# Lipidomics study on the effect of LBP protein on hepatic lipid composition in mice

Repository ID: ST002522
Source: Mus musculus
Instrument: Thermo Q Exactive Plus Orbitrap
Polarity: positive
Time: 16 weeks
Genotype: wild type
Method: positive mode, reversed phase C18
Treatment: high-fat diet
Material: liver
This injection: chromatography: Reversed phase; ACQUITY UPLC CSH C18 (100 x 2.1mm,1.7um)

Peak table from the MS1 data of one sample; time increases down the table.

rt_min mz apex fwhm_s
16.66 865.7291 4.1e6 5
16.66 955.7758 2.3e6 11
16.66 891.7448 2.1e6 7
16.68 945.7338 2.1e6 8
16.71 898.7893 9.2e7 5
16.71 924.8047 4.8e7 7
16.71 903.7440 3.1e7 5
16.71 929.7599 1.6e7 7
16.71 952.8326 6.4e6 9
16.71 919.7188 3.6e6 5
16.71 982.8836 2.6e6 5
16.71 968.8689 2.5e6 5
16.77 853.7288 2.7e7 6
16.77 801.6973 1.2e7 5
16.77 827.7128 8.9e6 5
16.77 869.7034 3.0e6 4
16.77 1684.4674 2.2e6 6
16.79 848.7734 2.8e8 6
16.79 796.7419 1.3e8 5
16.79 822.7576 7.6e7 5
16.79 932.8655 7.1e6 6
16.79 918.8518 6.3e6 6
16.79 951.8232 5.9e6 13
16.79 866.8204 4.3e6 5
16.79 523.4745 3.7e6 5
16.79 212.1901 3.5e6 6
16.79 551.5051 3.0e6 6
16.79 549.4898 2.4e6 7
16.79 1658.4501 2.3e6 5
16.79 212.4409 2.1e6 6
16.79 906.8484 2.1e6 5
16.81 874.7890 1.3e9 5
16.81 900.8041 2.7e8 6
16.81 879.7437 6.7e7 6
16.81 944.8673 2.1e7 5
16.81 958.8832 2.0e7 5
16.81 218.6939 1.5e7 5
16.81 218.9446 9.4e6 5
16.81 575.5052 9.2e6 5
16.81 601.5221 8.3e6 5
16.81 1736.4980 7.3e6 5
16.81 218.7007 7.0e6 5
16.81 895.7173 6.1e6 6
16.81 930.8476 6.0e6 6
16.81 1732.5463 4.3e6 5
16.81 970.8849 4.2e6 8
16.81 577.5214 4.1e6 6
16.81 218.9514 4.1e6 5
16.81 857.7642 3.5e6 5
16.81 1710.4817 3.4e6 6
16.81 225.1976 3.3e6 5
16.81 984.9009 3.1e6 8
16.81 301.5416 2.7e6 6
16.81 1762.5126 2.1e6 6
16.81 846.7594 2.1e6 5
16.81 916.8297 2.1e6 6
16.81 225.4484 2.1e6 5
16.81 915.8132 2.0e6 6
16.84 917.8385 2.1e6 6
16.86 905.7597 1.8e7 9
16.86 928.8319 1.2e7 12
16.88 921.7318 2.3e6 9
16.90 1574.4338 1.8e6 4
16.94 926.8202 3.8e7 9
16.94 862.7892 2.1e7 5
16.94 810.7579 1.4e7 7
16.94 931.7757 1.3e7 10
16.94 952.8361 8.2e6 10
16.94 836.7736 7.9e6 5
16.94 867.7448 6.7e6 5
16.94 957.7917 3.0e6 8
16.94 841.7289 2.3e6 7
16.97 888.8049 1.3e7 7
16.97 893.7602 4.9e6 5
16.97 815.7133 4.4e6 5
17.06 881.7595 4.2e7 6
17.06 907.7755 1.3e7 6
17.06 1740.5291 4.9e6 6
17.06 897.7353 4.0e6 6
17.07 876.8046 1.3e9 6
17.07 902.8199 2.7e8 6
17.07 577.5212 3.3e7 6
17.07 946.8833 2.1e7 6
17.07 855.7443 1.9e7 11
17.07 960.8993 1.7e7 6
17.07 603.5374 1.4e7 6
17.07 219.1975 1.3e7 6
17.07 219.2044 9.0e6 6
17.07 219.4482 8.2e6 6
17.07 1688.4970 6.9e6 6
17.07 219.4550 5.3e6 6
17.07 932.8650 5.0e6 6
17.07 1714.5145 4.9e6 7
17.07 1736.5780 4.6e6 4
17.07 972.8984 3.6e6 6
17.07 986.9152 3.1e6 6
17.07 225.7013 2.9e6 6
17.07 918.8479 1.9e6 5
17.07 859.7780 1.9e6 3
17.09 824.7734 1.8e9 6
17.09 850.7890 8.5e8 6
17.09 551.5055 8.3e7 6
17.09 894.8517 4.0e7 6
17.09 908.8670 3.2e7 6
17.09 1631.5112 2.6e7 5
17.09 928.8355 2.3e7 8
17.09 206.1898 1.7e7 6
17.09 934.8824 1.6e7 6
17.09 1683.5428 1.5e7 4
17.09 1657.5266 1.5e7 4
17.09 920.8677 1.5e7 6
17.09 206.1961 1.4e7 6
17.09 206.4406 1.0e7 6
17.09 212.6936 8.2e6 6
17.09 206.4468 7.6e6 6
17.09 1709.5570 7.6e6 6
17.09 212.7002 5.8e6 6
17.09 212.9443 4.7e6 6
17.09 212.9509 3.7e6 6
17.09 225.7080 1.9e6 8
17.11 796.7417 9.4e6 11
17.11 301.5425 5.8e6 8
17.11 822.7575 5.8e6 6
17.11 1662.4812 5.3e6 8
17.11 523.4744 1.9e6 7
17.13 848.7730 8.3e6 6
17.15 829.7285 3.6e7 12
17.15 1636.4661 7.8e6 9
17.15 845.7027 4.9e6 7
17.17 933.7903 1.9e6 4
17.19 954.8516 2.9e6 9
17.22 890.8201 1.7e7 5
17.22 916.8355 3.0e6 6
17.22 810.7579 2.5e6 5
17.22 895.7767 2.4e6 5
17.24 838.7888 9.7e7 5
17.24 864.8045 3.0e7 6
17.24 843.7441 1.6e7 7
17.24 869.7599 4.6e6 5
17.24 565.5210 2.6e6 5
17.24 1650.4823 2.1e6 5
17.30 850.7896 1.5e8 6
17.30 1662.4821 3.0e6 4
17.32 824.7739 3.9e8 5
17.32 930.8517 3.5e7 5
17.32 934.8830 5.5e6 6
17.32 909.7916 5.3e6 4
17.32 1685.5615 4.9e6 6
17.32 206.1901 4.2e6 7
17.32 920.8667 3.8e6 9
17.32 206.1961 2.6e6 7
17.32 206.4409 2.4e6 7
17.34 878.8201 1.3e9 6
17.34 904.8359 1.2e8 5
17.34 883.7753 2.2e7 5
17.34 948.8994 1.8e7 6
17.34 605.5532 1.6e7 6
17.34 962.9147 1.6e7 6
17.34 577.5214 1.4e7 6
17.34 219.7014 1.4e7 6
17.34 1740.6092 9.5e6 4
17.34 219.7082 9.0e6 6
17.34 219.9521 8.4e6 6
17.34 219.9590 5.5e6 6
17.34 1719.5489 5.4e6 15
17.34 1659.5429 5.1e6 7
17.34 956.8614 2.2e6 11
17.34 899.7502 2.1e6 7
17.36 852.8050 3.7e9 6
17.36 579.5370 1.3e8 6
17.36 1687.5746 7.0e7 6
17.36 551.5056 6.1e7 6
17.36 922.8832 5.0e7 7
17.36 936.8989 4.3e7 7
17.36 213.1976 3.9e7 6
17.36 1713.5905 3.1e7 5
17.36 213.2042 2.6e7 6
17.36 213.4483 2.2e7 6
17.36 213.4549 1.5e7 6
17.36 874.7374 4.3e6 15
17.36 853.2569 3.6e6 7
17.36 860.7709 2.0e6 15
17.38 301.5446 7.0e6 10
17.38 313.2748 3.8e6 26
17.40 1718.5425 5.5e6 15
17.42 857.7596 3.9e7 15
17.42 1692.5258 1.3e7 10
17.42 838.7893 1.3e7 6
17.44 873.7345 4.3e6 15
17.48 866.8202 1.4e8 5
17.48 892.8360 2.2e7 5
17.48 871.7757 9.1e6 5
17.48 1701.5899 2.9e6 5
17.48 1706.5470 2.5e6 5
17.48 593.5531 2.5e6 4
17.48 896.8597 1.8e6 7
17.50 565.5209 1.9e6 6
17.56 932.8677 1.5e7 5
17.56 911.8068 8.0e6 3
17.56 1715.6030 7.6e6 9
